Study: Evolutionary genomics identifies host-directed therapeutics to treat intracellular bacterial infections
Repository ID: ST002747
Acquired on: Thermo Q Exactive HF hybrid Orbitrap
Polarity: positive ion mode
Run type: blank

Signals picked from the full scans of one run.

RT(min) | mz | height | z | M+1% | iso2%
12.53 | 500.4793 | 1.3e5 | - | - | -
12.53 | 485.4681 | 9.1e4 | - | - | -
12.53 | 240.2281 | 8.8e4 | - | - | -
12.53 | 316.2349 | 7.6e4 | - | - | -
12.54 | 378.3002 | 2.2e5 | - | - | -
12.54 | 628.4993 | 1.9e5 | - | - | -
12.54 | 443.3359 | 7.8e4 | - | - | -
12.55 | 266.2437 | 2.2e5 | - | - | -
12.55 | 632.6324 | 1.2e5 | - | - | -
12.55 | 452.3583 | 7.6e4 | - | - | -
12.55 | 457.3545 | 7.5e4 | - | - | -
12.55 | 301.7901 | 2.2e5 | - | - | -
12.55 | 723.5102 | 9.0e4 | - | - | -
12.56 | 313.2736 | 2.0e5 | - | - | -
12.56 | 737.0582 | 1.5e5 | 1 | 57 | -
12.56 | 549.4887 | 1.1e5 | - | - | -
12.56 | 438.2605 | 9.7e4 | - | - | -
12.56 | 586.5393 | 8.5e4 | - | - | -
12.56 | 590.5512 | 7.7e4 | - | - | -
12.57 | 1220.1817 | 2.2e5 | 1 | 96 | -
12.57 | 342.1916 | 2.1e5 | - | - | -
12.57 | 223.1693 | 1.0e5 | - | - | -
12.57 | 722.5265 | 9.9e4 | - | - | -
12.57 | 516.3325 | 8.4e4 | - | - | -
12.57 | 588.4478 | 7.1e4 | - | - | -
12.57 | 464.3737 | 1.8e5 | - | - | -
12.58 | 524.3067 | 1.8e5 | - | - | -
12.58 | 585.4768 | 1.1e5 | - | - | -
12.58 | 920.8615 | 8.9e4 | - | - | -
12.58 | 350.2071 | 7.8e4 | - | - | -
12.58 | 907.8506 | 7.2e4 | - | - | -
12.58 | 364.2704 | 7.0e4 | - | - | -
12.59 | 301.7943 | 2.4e5 | - | - | -
12.59 | 794.5850 | 2.0e5 | - | - | -
12.59 | 556.4938 | 7.4e4 | - | - | -
12.60 | 476.3222 | 3.3e5 | - | - | -
12.60 | 317.0696 | 1.6e5 | - | - | -
12.60 | 649.5072 | 1.5e5 | - | - | -
12.60 | 251.0001 | 1.3e5 | - | - | -
12.60 | 542.4261 | 1.1e5 | - | - | -
12.60 | 642.5945 | 9.4e4 | - | - | -
12.60 | 454.3739 | 9.1e4 | - | - | -
12.60 | 416.1100 | 8.3e4 | - | - | -
12.60 | 414.1129 | 7.3e4 | - | - | -
12.60 | 438.3061 | 7.2e4 | - | - | -
12.60 | 236.2414 | 1.2e5 | - | - | -
12.60 | 256.1363 | 1.1e5 | - | - | -
12.60 | 363.3104 | 8.4e4 | - | - | -
12.60 | 562.4833 | 7.6e4 | - | - | -
12.60 | 342.3089 | 7.1e4 | - | - | -
12.61 | 540.4472 | 4.5e5 | - | - | -
12.61 | 494.3591 | 1.1e5 | - | - | -
12.61 | 601.4719 | 1.0e5 | - | - | -
12.62 | 301.7887 | 2.0e5 | - | - | -
12.62 | 325.2014 | 1.4e5 | - | - | -
12.62 | 230.1018 | 9.8e4 | - | - | -
12.62 | 357.1470 | 9.8e4 | - | - | -
12.62 | 280.1755 | 7.9e4 | - | - | -
12.62 | 707.4922 | 7.3e4 | - | - | -
12.62 | 644.4946 | 1.8e5 | - | - | -
12.62 | 399.3946 | 1.4e5 | - | - | -
12.62 | 604.4492 | 1.2e5 | - | - | -
12.62 | 746.5629 | 1.1e5 | - | - | -
12.62 | 518.3693 | 7.9e4 | - | - | -
12.62 | 631.6224 | 7.6e4 | - | - | -
12.63 | 368.2281 | 4.1e5 | - | - | -
12.63 | 483.4081 | 2.5e5 | - | - | -
12.63 | 472.4359 | 1.2e5 | - | - | -
12.63 | 396.3109 | 1.1e5 | - | - | -
12.63 | 618.5459 | 1.0e5 | - | - | -
12.63 | 629.5031 | 9.3e4 | - | - | -
12.63 | 290.2689 | 9.1e4 | - | - | -
12.63 | 250.1417 | 7.5e4 | - | - | -
12.64 | 527.4350 | 2.6e5 | - | - | -
12.64 | 230.2479 | 2.1e5 | - | - | -
12.64 | 673.5300 | 8.6e4 | - | - | -
12.64 | 426.3214 | 8.3e4 | - | - | -
12.64 | 262.0505 | 7.4e4 | - | - | -
12.64 | 375.0282 | 7.4e4 | - | - | -
12.64 | 852.7971 | 7.3e4 | - | - | -
12.64 | 708.5126 | 7.2e4 | - | - | -
12.65 | 582.5565 | 1.6e5 | - | - | -
12.65 | 513.4197 | 1.5e5 | - | - | -
12.65 | 328.0115 | 1.2e5 | - | - | -
12.65 | 452.3585 | 9.6e4 | - | - | -
12.65 | 361.3424 | 1.5e5 | - | - | -
12.65 | 503.4237 | 1.2e5 | - | - | -
12.65 | 408.1559 | 1.1e5 | - | - | -
12.65 | 414.1133 | 7.8e4 | - | - | -
12.66 | 331.2031 | 1.5e5 | - | - | -
12.66 | 539.0206 | 1.3e5 | - | - | -
12.66 | 727.5057 | 1.1e5 | - | - | -
12.67 | 311.2579 | 1.6e5 | - | - | -
12.67 | 732.5492 | 1.1e5 | - | - | -
12.67 | 225.1791 | 9.3e4 | - | - | -
12.67 | 385.3788 | 2.0e5 | - | - | -
12.67 | 285.1540 | 1.6e5 | - | - | -
12.67 | 400.2695 | 1.3e5 | - | - | -
12.67 | 277.9102 | 1.2e5 | - | - | -
12.67 | 307.1751 | 1.0e5 | - | - | -
12.67 | 302.1412 | 9.4e4 | - | - | -
12.67 | 225.1963 | 7.7e4 | - | - | -
12.67 | 327.2278 | 7.2e4 | - | - | -
12.68 | 630.6187 | 1.7e5 | - | - | -
12.68 | 322.2852 | 1.5e5 | - | - | -
12.68 | 552.4834 | 7.9e4 | - | - | -
12.68 | 602.9381 | 7.3e4 | - | - | -
12.68 | 648.5918 | 7.1e4 | - | - | -
12.69 | 1343.2888 | 1.7e5 | 1 | 93 | 48
12.69 | 595.0079 | 1.6e5 | 1 | 49 | -
12.69 | 422.1717 | 1.5e5 | - | - | -
12.69 | 433.2547 | 1.3e5 | - | - | -
12.69 | 784.5282 | 8.2e4 | - | - | -
12.70 | 226.1802 | 1.3e5 | - | - | -
12.70 | 846.7543 | 8.1e4 | - | - | -
12.70 | 306.9730 | 8.0e4 | - | - | -
12.70 | 595.5886 | 3.3e5 | 1 | 32 | -
12.70 | 623.6203 | 2.0e5 | - | - | -
12.70 | 400.2485 | 1.8e5 | - | - | -
12.70 | 534.4528 | 8.6e4 | - | - | -
12.70 | 279.2795 | 7.6e4 | - | - | -
12.71 | 332.2906 | 3.7e5 | - | - | -
12.71 | 473.2648 | 2.8e5 | - | - | -
12.71 | 589.5311 | 2.5e5 | - | - | -
12.71 | 335.8804 | 1.1e5 | - | - | -
12.71 | 450.2767 | 7.5e4 | - | - | -
12.71 | 362.8996 | 7.3e4 | - | - | -
12.71 | 393.8399 | 7.3e4 | - | - | -
12.72 | 721.5073 | 4.6e5 | 1 | 60 | 16
12.72 | 685.4362 | 4.5e5 | 1 | 59 | -
12.72 | 254.1727 | 4.3e5 | 1 | 13 | -
12.72 | 221.2225 | 2.9e5 | - | - | -
12.72 | 263.2693 | 2.8e5 | - | - | -
12.72 | 305.1572 | 2.8e5 | - | - | -
12.72 | 389.2285 | 2.3e5 | - | - | -
12.72 | 304.2998 | 1.6e5 | - | - | -
12.72 | 373.1836 | 1.4e5 | - | - | -
12.72 | 490.4104 | 1.3e5 | - | - | -
12.72 | 553.4600 | 1.3e5 | - | - | -
12.72 | 399.3083 | 1.3e5 | - | - | -
12.72 | 349.1837 | 1.2e5 | - | - | -
12.72 | 461.3590 | 1.2e5 | - | - | -
12.72 | 361.2347 | 1.2e5 | - | - | -
12.72 | 457.3503 | 1.0e5 | - | - | -
12.72 | 326.3782 | 1.0e5 | - | - | -
12.72 | 447.3463 | 9.3e4 | - | - | -
12.72 | 413.3241 | 8.6e4 | - | - | -
12.72 | 251.0468 | 8.4e4 | - | - | -
12.72 | 370.2804 | 7.2e4 | - | - | -
12.72 | 261.1310 | 4.6e5 | - | - | -
12.72 | 413.2669 | 4.4e5 | 1 | 29 | -
12.72 | 329.1572 | 4.3e5 | - | - | -
12.72 | 441.2979 | 3.4e5 | 1 | 34 | -
12.72 | 317.1935 | 2.9e5 | - | - | -
12.72 | 464.8944 | 2.7e5 | - | - | -
12.72 | 587.5488 | 2.4e5 | - | - | -
12.72 | 559.5176 | 2.4e5 | 1 | 34 | -
12.72 | 437.8754 | 2.3e5 | - | - | -
12.72 | 396.9065 | 2.2e5 | - | - | -
12.72 | 441.2099 | 2.1e5 | - | - | -
12.72 | 311.9289 | 1.8e5 | - | - | -
12.72 | 340.3938 | 1.6e5 | - | - | -
12.72 | 532.8821 | 1.6e5 | - | - | -
12.72 | 309.2272 | 1.6e5 | - | - | -
12.72 | 420.3325 | 1.4e5 | - | - | -
12.72 | 454.8655 | 1.4e5 | - | - | -
12.72 | 430.3896 | 1.4e5 | - | - | -
12.72 | 373.2199 | 1.3e5 | - | - | -
12.72 | 332.3312 | 1.3e5 | - | - | -
12.72 | 369.8877 | 1.3e5 | - | - | -
12.72 | 266.1572 | 1.2e5 | - | - | -
12.72 | 393.2975 | 1.2e5 | - | - | -
12.72 | 520.3327 | 1.2e5 | - | - | -
12.72 | 384.2958 | 1.2e5 | - | - | -
12.72 | 564.3591 | 1.2e5 | - | - | -
12.72 | 402.3576 | 1.1e5 | - | - | -
12.72 | 443.3348 | 1.1e5 | - | - | -
12.72 | 345.8978 | 1.1e5 | - | - | -
12.72 | 429.3189 | 1.0e5 | - | - | -
12.72 | 393.2097 | 9.3e4 | - | - | -
12.72 | 258.1314 | 9.1e4 | - | - | -
12.72 | 608.3859 | 9.0e4 | - | - | -
12.72 | 341.2667 | 8.8e4 | - | - | -
12.72 | 550.6290 | 8.8e4 | - | - | -
12.72 | 284.3312 | 8.5e4 | - | - | -
12.72 | 554.4627 | 8.3e4 | - | - | -
12.72 | 464.2928 | 8.2e4 | - | - | -
12.72 | 410.3479 | 8.0e4 | - | - | -
12.72 | 385.2931 | 7.6e4 | - | - | -
12.72 | 352.2463 | 7.4e4 | - | - | -
12.72 | 372.2020 | 7.0e4 | - | - | -
12.73 | 335.1254 | 4.5e5 | 1 | 18 | -
12.73 | 285.1309 | 4.2e5 | - | - | -
12.73 | 515.8920 | 4.1e5 | - | - | -
12.73 | 379.9166 | 4.0e5 | - | - | -
12.73 | 273.1673 | 3.7e5 | 1 | 16 | -
12.73 | 583.8795 | 3.4e5 | - | - | -
12.73 | 425.2875 | 3.4e5 | 1 | 22 | -
12.73 | 420.8851 | 2.9e5 | - | - | -
12.73 | 296.2198 | 2.6e5 | - | - | -
